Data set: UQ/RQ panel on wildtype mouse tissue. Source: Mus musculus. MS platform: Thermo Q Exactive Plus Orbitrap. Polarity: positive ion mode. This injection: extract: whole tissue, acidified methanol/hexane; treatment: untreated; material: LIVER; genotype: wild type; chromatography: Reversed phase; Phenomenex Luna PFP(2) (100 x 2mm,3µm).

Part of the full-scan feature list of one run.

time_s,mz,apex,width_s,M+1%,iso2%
307,620.438,6.3e4,295,-,-
307,841.692,6.2e4,15,-,-
307,898.762,6.0e4,51,-,-
307,887.688,5.6e4,18,-,-
307,916.695,5.5e4,18,-,-
307,673.486,5.0e4,45,-,-
307,629.477,4.6e4,95,-,-
307,951.698,4.3e4,59,-,-
307,793.688,1.2e6,3,60,18
307,933.696,1.1e5,75,-,-
307,615.575,8.1e4,4,-,-
307,941.731,6.6e4,17,57,-
307,945.707,4.6e4,9,70,-
309,749.547,5.5e4,4,-,-
309,981.281,4.8e4,26,86,55
309,971.714,4.5e4,6,73,-
309,744.589,6.3e4,4,70,-
309,966.758,6.2e4,6,83,-
309,727.571,4.8e4,3,69,-
309,980.279,4.7e4,21,-,-
311,886.717,4.4e4,4,-,-
311,992.769,5.2e4,4,74,40
312,923.736,7.2e4,5,-,-
312,871.738,5.5e4,17,-,-
312,927.702,4.8e4,27,-,-
312,887.695,4.8e4,11,-,-
312,806.568,4.5e4,89,-,-
315,916.727,5.5e4,3,-,-
315,942.753,6.1e4,12,84,44
316,963.681,4.6e4,12,58,56
317,636.631,2.9e5,7,46,-
317,618.620,1.9e5,7,50,13
319,638.657,9.7e4,15,-,-
319,914.732,4.4e4,10,-,-
320,705.134,1.6e5,4,70,66
321,684.205,1.2e6,5,64,52
322,794.618,5.2e4,2,57,-
323,615.580,5.2e5,13,44,9
323,793.613,5.5e4,4,-,-
324,628.375,1.0e5,6,38,10
324,631.562,8.1e4,12,-,-
326,994.790,5.4e4,4,79,42
327,989.700,8.3e4,6,72,42
327,968.775,7.5e4,7,84,38
327,973.729,5.5e4,6,53,-
327,672.629,5.9e4,6,45,15
327,871.726,4.6e4,5,-,-
328,650.646,6.8e5,7,47,12
328,632.636,4.7e5,7,48,12
328,887.667,5.2e4,7,-,-
328,699.601,6.8e4,5,45,-
328,721.585,6.6e4,5,40,-
329,614.626,7.4e4,189,-,-
329,898.740,5.1e4,6,-,-
330,913.681,1.3e5,5,-,-
330,892.721,1.1e5,6,-,-
330,897.724,9.9e4,5,54,-
330,925.697,5.6e4,62,56,-
330,939.686,2.0e5,7,62,-
330,918.748,1.8e5,7,-,-
330,923.720,1.4e5,7,59,-
330,965.696,9.6e4,7,61,-
330,944.771,8.3e4,7,66,-
331,949.717,5.6e4,7,71,-
335,795.631,1.0e5,4,56,23
335,833.584,6.0e4,5,54,45
335,817.606,4.6e4,4,69,-
335,812.662,5.8e4,5,71,38
337,970.790,6.6e4,6,67,35
337,991.716,6.3e4,6,71,-
337,871.741,4.6e4,22,-,-
339,914.734,5.0e4,10,-,-
339,927.695,5.0e4,9,47,-
339,634.452,4.4e4,294,-,-
346,887.695,4.4e4,18,-,-
347,914.723,4.5e4,41,-,-
347,906.663,4.3e4,22,-,-
347,894.742,2.2e5,8,-,-
347,899.711,1.6e5,9,57,-
347,889.668,1.0e5,18,-,-
347,923.772,7.4e4,22,46,-
347,939.736,7.1e4,244,64,-
348,915.685,2.7e5,10,-,-
350,946.791,1.1e5,6,79,-
351,967.714,2.4e5,5,66,33
351,916.683,1.8e5,9,-,-
351,951.738,1.2e5,6,77,46
351,647.500,5.8e4,4,-,-
351,932.689,5.8e4,10,-,-
351,941.700,7.7e5,6,65,32
351,925.726,4.1e5,6,60,25
351,920.769,4.1e5,8,81,34
355,929.689,4.5e4,13,-,-
357,866.678,7.7e4,8,-,-
357,849.701,6.9e4,7,63,-
357,844.745,5.6e4,8,55,20
357,839.659,4.9e4,9,-,-
359,870.750,1.4e5,10,63,-
359,865.675,1.3e5,10,-,-
359,891.688,2.6e5,12,62,-
359,612.621,6.9e4,4,-,-
360,875.712,1.1e5,9,65,-
360,758.223,7.7e5,7,75,62
360,779.153,8.7e4,6,76,72
365,929.715,5.5e4,4,-,-
365,924.799,5.3e4,7,-,-
367,612.608,6.9e4,11,-,-
368,640.589,1.3e5,34,-,-
370,917.703,2.3e5,23,65,-
370,902.729,8.5e4,21,-,-
373,905.658,5.8e4,6,-,-
373,610.577,7.8e4,35,-,-
373,641.593,5.7e4,34,-,-
374,901.728,1.1e5,21,-,-
375,948.811,8.2e4,7,-,-
375,949.827,5.4e4,6,-,-
376,953.756,1.1e5,8,66,33
376,969.731,1.7e5,7,68,34
376,905.675,5.4e4,2,-,-
377,934.700,7.1e4,21,-,-
379,943.716,6.8e5,7,66,32
379,927.743,4.3e5,7,64,-
379,922.787,3.5e5,7,64,24
382,931.684,6.3e4,12,65,-
382,905.686,4.9e4,5,-,-
383,919.721,2.8e5,24,62,-
383,601.529,5.0e4,10,-,-
383,924.771,4.4e4,6,-,-
383,893.705,5.3e5,10,61,-
383,867.691,2.8e5,9,63,-
383,903.749,1.7e5,8,65,-
383,898.786,1.2e5,12,-,-
383,899.804,6.7e4,4,50,-
383,925.715,5.5e4,7,-,-
384,877.729,4.1e5,7,61,-
384,872.773,2.3e5,7,56,27
384,851.715,2.2e5,7,57,-
384,846.758,1.3e5,6,57,23
384,879.756,8.1e4,4,-,-
384,853.738,4.6e4,8,-,-
387,612.610,9.2e4,176,42,-
387,841.679,7.9e4,10,51,-
387,905.655,6.6e4,9,-,-
394,945.732,2.4e5,9,69,32
394,905.679,5.2e4,6,-,-
394,924.811,1.1e5,10,-,-
395,929.765,1.4e5,10,69,-
397,971.746,8.1e4,14,68,-
398,668.620,2.2e5,34,45,-
398,899.805,4.9e4,3,-,-
399,955.776,5.1e4,14,64,-
399,664.624,4.4e4,18,51,-
400,881.670,9.1e4,4,59,-
400,638.609,1.9e5,20,45,-
401,666.641,1.0e5,26,-,-
401,879.629,8.6e4,14,60,-
401,905.651,4.9e4,5,-,-
405,696.651,2.3e5,15,47,13
406,879.645,7.1e4,2,-,-
408,898.749,5.5e4,4,-,-
408,667.644,4.8e4,24,-,-
411,921.737,3.0e5,20,64,-
411,905.772,1.9e5,8,67,-
411,900.812,9.4e4,9,-,-
411,907.696,9.1e4,2,-,-
413,601.528,6.3e4,14,-,-
415,895.719,8.3e5,10,60,31
415,879.751,6.3e5,8,58,-
415,869.705,3.4e5,11,55,27
415,874.788,3.1e5,8,60,25
415,853.731,2.5e5,9,55,-
415,881.769,1.2e5,4,-,-
415,848.774,1.1e5,9,63,20
415,914.729,5.3e4,39,-,-
415,855.756,4.8e4,6,-,-
416,832.242,4.5e5,9,-,-
416,833.243,3.9e5,8,78,45
418,853.172,4.7e4,9,73,-
419,898.750,5.4e4,15,-,-
422,948.745,4.3e4,26,-,-
428,615.573,4.9e4,6,-,-
433,881.651,7.1e4,20,-,-
433,925.693,4.8e4,30,-,-
434,907.675,1.2e5,26,-,-
441,908.693,5.5e4,4,-,-
445,678.478,5.9e4,237,-,-
446,907.796,1.8e5,5,62,-
446,902.827,8.5e4,7,71,-
446,949.754,5.1e4,15,74,-
447,933.703,5.1e4,3,-,-
447,923.753,2.3e5,13,63,32
450,897.734,5.7e5,12,58,27
450,881.765,4.7e5,11,64,18
450,876.804,2.2e5,10,57,19
451,652.449,5.6e4,22,-,-
451,651.452,4.7e4,23,-,-
452,900.740,5.2e4,14,-,-
452,653.454,4.5e4,21,-,-
455,908.696,5.0e4,4,-,-
456,871.722,1.3e5,12,59,26
456,855.756,1.0e5,10,57,-
457,914.728,4.8e4,35,-,-
468,615.586,4.9e4,31,-,-
472,615.573,4.5e4,7,-,-
483,881.643,6.9e4,17,-,-
485,925.707,4.7e4,3,-,-
486,615.585,5.3e4,4,-,-
488,615.574,6.1e4,5,-,-
491,906.261,1.5e5,11,-,-
491,907.262,1.4e5,11,87,54
491,615.573,5.5e4,3,-,-
493,951.783,5.2e4,12,65,-
494,615.585,4.9e4,3,-,-
495,910.678,8.3e4,2,-,-
495,615.572,5.1e4,3,-,-
496,615.586,5.2e4,2,-,-
496,910.703,6.7e4,3,-,-
497,910.671,7.0e4,2,-,-
499,909.702,1.3e5,8,-,-
499,909.675,1.7e5,1,-,-
499,936.715,7.1e4,84,-,-
499,884.682,6.8e4,52,-,-
499,934.702,6.2e4,139,-,-
499,914.725,5.0e4,18,-,-
499,866.691,4.9e4,183,-,-
499,925.770,1.2e5,12,65,37
502,615.573,5.0e4,3,-,-
505,908.684,9.2e4,80,-,-
505,923.759,8.3e4,41,54,-
505,899.755,6.5e4,12,-,-
505,931.681,6.3e4,122,-,-
505,914.727,5.1e4,26,-,-
505,857.662,4.3e4,23,63,41
506,881.654,7.8e4,94,67,-
506,615.585,5.5e4,11,-,-
511,925.745,4.8e4,3,-,-
514,615.573,5.0e4,3,-,-
516,925.723,4.7e4,5,-,-
517,615.585,4.9e4,3,-,-
518,615.574,5.4e4,2,-,-
523,925.709,5.1e4,8,-,-
523,941.721,4.4e4,21,41,-
526,615.574,5.3e4,4,-,-
528,909.694,2.1e5,81,59,-
528,907.679,1.5e5,101,-,-
528,883.678,1.2e5,72,55,-
528,933.697,1.0e5,109,-,-
528,913.718,1.0e5,250,44,-
528,905.658,7.1e4,42,61,-
528,898.755,6.5e4,86,-,-
528,886.702,5.3e4,30,-,-
528,887.692,4.9e4,61,-,-
528,925.716,4.6e4,2,-,-
530,925.701,4.3e4,3,62,-
532,615.586,4.9e4,3,-,-
533,923.758,7.9e4,6,-,-
535,615.586,5.0e4,2,-,-
536,615.574,6.2e4,16,-,-
542,925.695,4.8e4,5,-,-
552,871.736,5.2e4,35,-,-
552,925.711,4.8e4,1,-,-
553,914.725,4.6e4,50,-,-
554,615.574,5.7e4,6,-,-
554,923.758,8.5e4,33,51,-
559,906.663,4.3e4,46,-,-
561,615.574,5.7e4,8,-,-
568,882.662,4.9e4,26,-,-
568,886.702,4.9e4,49,-,-
568,887.692,4.7e4,39,-,-
573,615.574,5.9e4,9,-,-
574,925.698,4.7e4,3,-,-
577,887.693,4.4e4,5,-,-
578,923.759,7.0e4,12,57,-
578,615.585,5.8e4,2,-,-
582,615.575,7.3e4,4,-,-
582,828.555,8.1e4,2,55,-
582,760.480,9.6e4,2,51,-
582,762.507,2.3e5,6,54,-
582,789.516,1.1e5,6,-,-
582,778.568,8.6e4,3,47,-
582,809.589,4.9e4,2,-,-
583,738.508,1.6e6,6,45,-
583,768.553,7.0e5,8,49,-
583,770.570,3.8e5,8,44,12
583,783.581,1.6e5,2,33,-
583,795.428,1.5e5,3,55,23
583,776.527,1.3e5,6,53,-
583,794.569,9.1e4,6,46,-
583,909.489,7.3e4,4,68,-
583,750.509,6.5e4,5,-,-
583,820.587,5.3e4,3,62,29
583,796.580,6.1e4,6,65,-
583,794.431,5.2e4,2,-,-
583,632.771,4.3e4,2,63,-
583,944.338,5.2e4,2,-,-
583,869.729,4.5e4,1,-,-
584,970.370,1.8e5,3,60,33
584,969.371,6.8e4,3,-,-
584,935.422,7.3e4,2,66,54
584,980.371,6.4e4,4,85,51
584,865.962,4.6e4,3,-,-
584,821.942,1.7e5,3,43,24
584,951.406,1.0e5,2,-,-
584,814.518,9.6e4,5,-,-
584,960.337,8.0e4,3,67,-
584,952.422,6.5e4,1,-,-
584,968.367,5.5e4,2,-,-
584,754.568,4.9e4,7,-,-
584,967.369,4.8e4,3,-,-
584,979.368,4.5e4,3,-,-
585,821.442,1.0e6,4,68,-
585,867.444,1.2e5,5,63,-
585,839.430,1.1e5,5,90,-
585,861.441,1.1e5,5,-,-
585,812.447,7.6e4,1,-,-
585,921.354,6.7e4,4,78,-
585,779.979,6.2e4,4,-,-
585,863.461,5.9e4,2,-,-
585,853.440,5.9e4,3,83,-
585,833.442,5.3e4,6,-,-
585,834.437,5.0e4,4,62,-
585,842.447,5.0e4,3,-,-
585,851.948,4.8e4,3,-,-
585,820.939,1.2e5,3,-,-
585,884.435,1.1e5,2,-,-
585,883.435,7.9e4,3,-,-
585,814.001,7.9e4,4,-,-
585,753.546,6.0e4,2,-,-
585,886.434,5.9e4,5,80,61
585,895.748,4.9e4,2,-,-
585,941.353,4.5e4,1,-,-
585,612.606,4.4e4,2,-,-
585,874.457,4.3e4,4,-,-
585,838.929,6.7e4,1,-,-
585,801.484,4.8e4,1,-,-
585,783.575,1.9e5,3,-,-
585,826.464,7.5e4,5,68,-
585,830.583,6.5e4,4,-,-
585,844.446,4.9e4,3,-,-
585,794.448,4.6e4,3,-,-
585,873.457,4.4e4,4,80,-
585,820.443,7.1e5,3,-,-
585,823.443,2.8e5,4,50,-
585,757.559,2.2e5,10,-,-
585,860.432,2.0e5,6,-,-
585,745.558,1.8e5,9,-,-
585,865.458,1.2e5,5,62,-
585,885.435,8.8e4,3,-,-
585,803.474,8.7e4,6,-,-
585,811.953,8.6e4,3,96,-
585,718.538,8.5e4,8,-,-
585,838.934,7.8e4,4,-,-
585,753.552,7.1e4,6,-,-
585,852.450,5.5e4,3,100,-
585,869.456,5.2e4,4,-,-
585,882.449,4.9e4,3,-,-
585,910.468,4.9e4,2,-,-
585,780.557,5.0e5,7,54,-
585,792.981,3.3e5,3,55,20
585,849.467,1.0e5,4,55,50
585,775.509,6.6e4,3,-,-
585,860.957,4.7e4,3,-,-
585,831.427,4.5e4,12,-,-
585,815.008,4.4e4,4,-,-
585,872.454,4.9e4,2,-,-
585,889.425,4.4e4,4,-,-
586,808.587,4.1e5,15,-,-
586,793.472,2.8e5,3,-,-
586,752.545,1.5e5,8,-,-
586,839.933,9.0e4,4,-,-
586,846.457,7.2e4,5,-,-
586,777.527,6.2e4,3,-,-
586,765.235,6.1e4,8,-,-
586,862.445,6.1e4,3,-,-
586,899.463,6.0e4,8,80,-
586,730.543,5.6e4,6,-,-
586,878.452,4.5e4,3,-,-
586,819.933,4.5e4,3,-,-
586,756.555,5.1e5,8,-,-
586,714.507,4.7e5,8,43,17
586,744.556,3.8e5,9,-,-
586,859.425,3.2e5,6,-,-
586,783.996,2.3e5,3,23,-
586,802.470,1.6e5,6,-,-
586,848.464,1.4e5,5,-,-
586,758.566,9.5e4,8,-,-
586,847.454,9.2e4,4,-,-
586,809.572,9.1e4,7,-,-
586,722.513,8.4e4,7,46,-
586,778.579,7.3e4,4,-,-
586,776.005,7.1e4,3,-,-
586,917.463,5.4e4,4,-,-
586,730.546,5.0e4,6,-,-
586,831.437,4.7e4,2,-,-
586,764.748,1.3e5,6,48,-
586,783.484,1.4e5,3,-,-
586,797.007,5.5e4,3,-,-
586,890.446,4.6e4,3,-,-
586,624.506,5.8e5,13,-,-
586,759.429,1.7e5,4,46,-
